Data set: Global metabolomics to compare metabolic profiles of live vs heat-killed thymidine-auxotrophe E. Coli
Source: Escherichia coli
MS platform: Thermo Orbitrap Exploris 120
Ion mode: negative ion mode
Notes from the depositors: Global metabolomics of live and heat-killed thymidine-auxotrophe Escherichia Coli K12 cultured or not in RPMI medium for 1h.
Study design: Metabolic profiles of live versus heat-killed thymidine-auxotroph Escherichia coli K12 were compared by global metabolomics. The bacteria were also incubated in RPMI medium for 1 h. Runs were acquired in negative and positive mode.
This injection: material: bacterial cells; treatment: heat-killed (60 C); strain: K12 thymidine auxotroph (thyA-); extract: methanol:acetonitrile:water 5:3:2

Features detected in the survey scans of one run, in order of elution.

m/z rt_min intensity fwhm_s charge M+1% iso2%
216.854 2.86 1.2e5 3 - - -
450.263 2.86 7.6e4 2 - - -
513.302 2.86 1.2e5 8 - - -
136.026 2.86 1.1e5 4 - - -
725.283 2.86 8.3e4 3 - - -
256.236 2.86 7.3e4 2 - - -
99.926 2.87 1.7e5 3 - - -
127.341 2.87 1.7e5 1 - - -
766.659 2.87 1.4e5 13 1 72 -
703.600 2.87 1.3e5 2 - - -
72.943 2.87 1.2e5 2 - - -
469.284 2.87 1.2e5 5 - - -
734.435 2.87 1.1e5 4 - - -
144.041 2.87 9.4e4 2 - - -
457.275 2.87 9.1e4 3 - - -
665.316 2.87 4.5e5 19 - - -
65.260 2.87 3.5e5 82 - - -
705.580 2.87 2.5e5 8 - - -
693.544 2.87 2.0e5 14 - - -
509.330 2.87 2.0e5 9 - - -
413.231 2.87 1.5e5 7 - - -
815.494 2.87 1.2e5 6 - - -
683.549 2.87 1.2e5 3 - - -
355.029 2.87 1.1e5 9 - - -
309.174 2.87 1.1e5 2 - - -
208.935 2.87 1.1e5 11 - - -
770.673 2.87 1.0e5 5 - - -
834.578 2.87 1.0e5 6 - - -
277.058 2.87 1.0e5 2 - - -
662.379 2.87 9.8e4 2 - - -
592.336 2.87 9.3e4 3 - - -
156.866 2.87 9.2e4 4 - - -
824.646 2.87 8.1e4 5 - - -
114.020 2.87 6.6e4 2 - - -
365.250 2.88 7.0e5 11 1 15 -
369.268 2.88 6.7e5 5 - - -
407.060 2.88 1.2e5 8 - - -
162.866 2.88 1.1e5 3 - - -
661.359 2.88 8.3e4 3 - - -
173.829 2.88 6.8e4 3 - - -
